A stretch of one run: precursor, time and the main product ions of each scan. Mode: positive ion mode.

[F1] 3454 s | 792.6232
125.000	28
164.008	14
184.073	999
185.077	412
186.077	438
187.081	97
188.081	13
651.531	16

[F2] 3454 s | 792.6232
184.082	999
185.068	527
186.129	433
187.133	211
421.184	21
507.448	38
525.603	28
651.679	458
652.792	28
749.426	405

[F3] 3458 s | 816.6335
183.222	93
184.097	999
185.126	262
186.231	120
534.312	155
636.707	102
675.675	398
693.628	34
718.588	63
773.721	395

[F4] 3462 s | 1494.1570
601.567	320
651.589	999
686.439	124
788.699	384
789.739	505
790.948	185
792.911	446
863.750	309
1002.243	428
1215.983	232

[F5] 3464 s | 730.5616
339.319	131
340.301	199
341.285	114
365.237	22
390.292	623
391.309	999
392.297	583
589.596	198
711.708	26
712.602	245

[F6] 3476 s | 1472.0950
361.230	59
392.362	215
484.332	98
579.527	999
580.281	47
611.657	42
629.620	38
720.601	321
752.631	751
970.994	266

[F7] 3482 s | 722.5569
185.007	198
280.313	101
570.630	61
579.725	182
581.542	999
582.770	189
624.459	107
677.859	98
680.050	137
705.320	568

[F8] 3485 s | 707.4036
184.016	29
321.925	291
333.313	214
351.319	999
371.000	19
565.611	36
609.633	22
688.430	19
690.243	599
691.047	16

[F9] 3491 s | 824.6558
125.000	31
184.073	999
185.076	122
186.076	38
252.268	33
264.268	314
282.278	15
644.632	27
655.550	13
683.580	25

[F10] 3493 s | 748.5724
183.977	999
184.968	182
579.645	336
606.979	207
607.644	611
624.854	130
650.605	173
651.559	157
688.395	161
703.646	142

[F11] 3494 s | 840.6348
183.977	999
185.092	127
186.104	53
491.322	123
508.419	71
528.377	43
556.216	166
678.699	56
797.601	113
822.844	76

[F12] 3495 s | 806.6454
95.085	43
184.073	613
250.252	109
252.268	152
262.253	614
264.268	999
280.263	66
282.278	107
626.586	154
628.602	76

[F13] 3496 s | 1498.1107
392.217	278
605.584	999
734.682	880
746.847	288
749.750	259
752.733	646
762.661	800
763.755	279
776.621	373
1138.134	225

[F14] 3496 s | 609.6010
266.313	54
268.208	62
282.270	64
323.345	80
325.338	61
497.403	84
552.340	282
553.393	999
591.672	181
592.669	55

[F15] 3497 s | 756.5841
573.498	101
576.579	116
613.620	138
614.828	318
615.565	999
657.479	91
658.496	124
697.538	540
737.824	71
738.696	257

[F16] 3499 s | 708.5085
439.201	16
440.205	27
495.265	255
496.268	506
551.327	319
552.331	999
607.390	140
608.393	767
663.448	12
664.456	208

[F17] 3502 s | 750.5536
365.171	37
386.242	43
390.406	108
412.348	43
606.621	82
607.676	348
608.665	570
609.619	999
663.394	55
707.539	515

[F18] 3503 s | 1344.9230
607.493	106
609.429	104
650.588	122
694.357	117
709.510	269
777.515	125
1065.678	144
1100.140	138
1288.967	217
1327.833	999

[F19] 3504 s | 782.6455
125.000	17
146.981	42
184.073	999
250.252	15
251.254	18
262.253	107
263.256	106
495.245	16
599.503	19
607.380	20

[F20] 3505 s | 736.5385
184.090	999
184.986	271
186.082	82
264.324	85
558.695	100
663.469	807
664.335	212
691.774	114
717.957	116
718.817	180

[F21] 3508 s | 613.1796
149.045	353
221.084	349
222.084	241
285.009	324
286.009	334
287.006	318
355.069	430
356.070	844
357.067	926
358.067	999

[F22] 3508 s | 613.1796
269.253	47
284.338	18
355.051	76
356.079	286
357.071	294
358.058	312
580.190	61
594.677	330
595.665	999
596.604	22

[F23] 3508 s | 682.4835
143.018	958
199.108	654
294.275	580
309.372	673
341.285	507
397.448	999
586.540	650
601.463	912
622.717	605
664.406	528

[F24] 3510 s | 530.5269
264.208	999
265.287	16
284.307	54
308.221	31
530.534	858

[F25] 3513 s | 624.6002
206.095	65
293.279	77
512.237	73
543.460	110
551.382	67
566.505	999
568.451	300
579.494	324
606.559	397
607.517	297

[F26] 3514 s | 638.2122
283.284	112
311.292	140
354.951	37
508.410	54
509.778	27
581.251	18
582.247	75
593.648	20
620.574	999
621.219	22

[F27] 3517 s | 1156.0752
505.247	441
527.291	130
529.371	172
530.687	138
588.719	666
589.692	999
590.692	352
1110.500	196
1138.058	143
1138.812	148

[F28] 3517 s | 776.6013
184.019	999
385.343	57
392.276	301
414.357	60
635.614	82
653.713	89
700.098	29
733.616	787
734.786	41
758.644	54

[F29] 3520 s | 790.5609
124.999	52
184.073	999
185.076	213
186.077	83
252.266	12
262.252	48
264.268	134
282.278	14
308.330	18
385.272	15

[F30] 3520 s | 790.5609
183.986	992
185.053	318
385.345	256
406.333	999
605.555	478
610.598	712
628.708	416
649.649	266
747.548	348
772.706	200

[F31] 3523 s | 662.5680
166.119	15
266.223	29
311.377	26
366.382	40
433.289	22
551.396	97
607.425	999
608.519	60
644.746	127

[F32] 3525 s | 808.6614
125.000	32
146.982	22
184.073	999
185.077	158
186.077	99
264.268	60
495.252	14
625.588	11
646.722	10

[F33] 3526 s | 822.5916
184.100	72
585.173	38
588.293	31
639.769	28
681.644	999
682.854	39
763.689	146
814.283	55

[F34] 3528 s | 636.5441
307.339	130
313.370	143
314.266	297
315.364	159
340.065	166
572.612	213
580.425	132
591.638	165
618.564	999
619.529	880

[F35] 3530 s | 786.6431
184.023	91
292.271	24
294.263	611
296.310	67
448.408	47
503.275	27
727.616	66
743.682	44
774.071	26
786.642	999

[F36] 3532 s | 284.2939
74.092	360
101.050	338
102.103	401
130.100	714
145.176	282
170.176	175
172.164	999
203.151	418
229.184	473
267.233	846

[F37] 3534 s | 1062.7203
344.299	188
424.179	223
460.322	201
498.465	460
500.240	166
641.624	329
750.533	180
766.683	159
814.836	324
1044.874	999

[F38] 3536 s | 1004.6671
219.135	259
373.044	187
494.454	119
550.325	210
730.531	152
786.638	370
808.587	117
834.694	217
948.582	999
986.742	186

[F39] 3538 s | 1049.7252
437.175	113
438.296	114
439.233	171
443.017	240
665.593	999
666.688	84
863.716	67
907.663	109
1004.667	139
1031.869	469

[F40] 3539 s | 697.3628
151.104	10
305.280	129
311.295	46
323.312	999
324.116	11
339.978	228
599.607	23
677.760	11
679.138	71
680.296	809

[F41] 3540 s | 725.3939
409.348	158
412.211	161
466.350	124
483.447	307
563.576	252
606.471	137
621.668	136
627.636	999
682.706	192
698.680	103

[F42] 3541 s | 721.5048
184.064	105
577.570	20
578.666	33
579.582	89
580.557	999
606.554	61
623.307	20
702.944	23
703.729	15
704.540	14

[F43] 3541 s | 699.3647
305.366	151
307.368	57
323.332	628
324.327	214
325.301	298
340.017	68
340.970	81
342.044	115
681.195	77
682.303	999

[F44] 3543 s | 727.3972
363.170	308
564.549	268
602.666	361
628.641	999
629.663	688
663.640	254
683.540	733
684.418	454
691.633	305
708.689	276

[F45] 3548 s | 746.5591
183.994	665
212.072	45
253.029	121
265.328	61
605.655	999
626.062	82
648.614	153
649.575	158
727.749	107
728.932	185

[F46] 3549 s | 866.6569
183.945	999
506.372	23
517.417	21
524.470	50
582.390	76
659.633	20
681.714	36
779.803	43
806.549	21
807.531	40

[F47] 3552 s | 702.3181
106.857	42
121.100	41
210.120	42
311.255	88
313.273	552
339.289	911
364.259	109
390.274	69
439.201	42
702.319	999

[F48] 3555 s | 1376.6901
701.569	753
737.608	691
742.372	680
991.883	810
1063.207	691
1316.100	731
1317.932	866
1344.005	618
1358.544	928
1367.466	999

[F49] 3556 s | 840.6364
184.001	999
208.055	33
524.451	41
574.447	21
633.692	26
655.606	609
660.712	22
742.703	76
753.528	35
781.678	21

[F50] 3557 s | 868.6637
183.997	999
185.056	269
186.058	83
208.023	66
584.294	80
661.758	81
683.643	104
770.753	68
781.621	95
809.565	50

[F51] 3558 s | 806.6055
390.358	149
391.384	81
417.390	54
418.399	55
497.301	999
498.383	201
551.467	316
552.492	89
627.737	89
666.609	67

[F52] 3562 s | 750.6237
184.008	999
184.983	263
186.018	127
364.344	27
365.356	25
390.348	82
609.642	91
627.585	29
707.487	69
732.658	39

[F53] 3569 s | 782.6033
146.982	131
184.073	999
389.304	84
390.308	179
391.311	114
497.307	47
498.311	61
577.518	55
599.500	83
641.597	34

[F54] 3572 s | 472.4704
123.084	228
160.898	180
277.073	122
375.333	999
453.101	326
455.519	580

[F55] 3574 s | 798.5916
617.782	307
618.726	601
619.793	213
636.595	330
657.486	205
739.668	968
755.591	999
756.653	207
763.256	285
779.226	272

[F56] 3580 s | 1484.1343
389.355	199
392.302	371
563.604	48
639.623	105
704.625	242
762.665	38
780.605	999
781.356	38
954.830	112
1030.890	119

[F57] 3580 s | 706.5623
184.073	690
294.315	38
295.320	36
313.273	701
314.276	999
315.279	561
392.291	90
393.295	177
394.298	126
688.561	25

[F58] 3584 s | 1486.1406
390.350	133
392.298	437
393.309	393
704.743	176
705.662	174
780.584	543
781.665	999
782.626	701
957.020	135
1033.037	178

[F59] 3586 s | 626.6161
262.284	228
268.267	183
319.275	148
339.329	447
340.293	489
341.268	248
452.787	155
563.671	168
596.884	172
608.653	999

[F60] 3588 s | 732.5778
184.073	999
185.076	27
340.293	44
341.294	30
364.259	48
365.264	59
366.266	32
367.320	220
368.323	406
369.326	301

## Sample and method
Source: Mus musculus
Mass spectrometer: LTQ Orbitrap Velos
Study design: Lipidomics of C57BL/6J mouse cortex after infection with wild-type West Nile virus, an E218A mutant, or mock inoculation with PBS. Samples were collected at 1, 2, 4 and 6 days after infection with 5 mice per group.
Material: brain cortex
Strain: C57BL/6J
Extract: MPLEx chloroform/methanol, lipid phase
Method: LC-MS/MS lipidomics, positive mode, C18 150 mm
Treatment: West Nile virus E218A mutant
Time: 4 days
Study: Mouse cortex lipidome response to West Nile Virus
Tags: omics, lipidomics, WNV
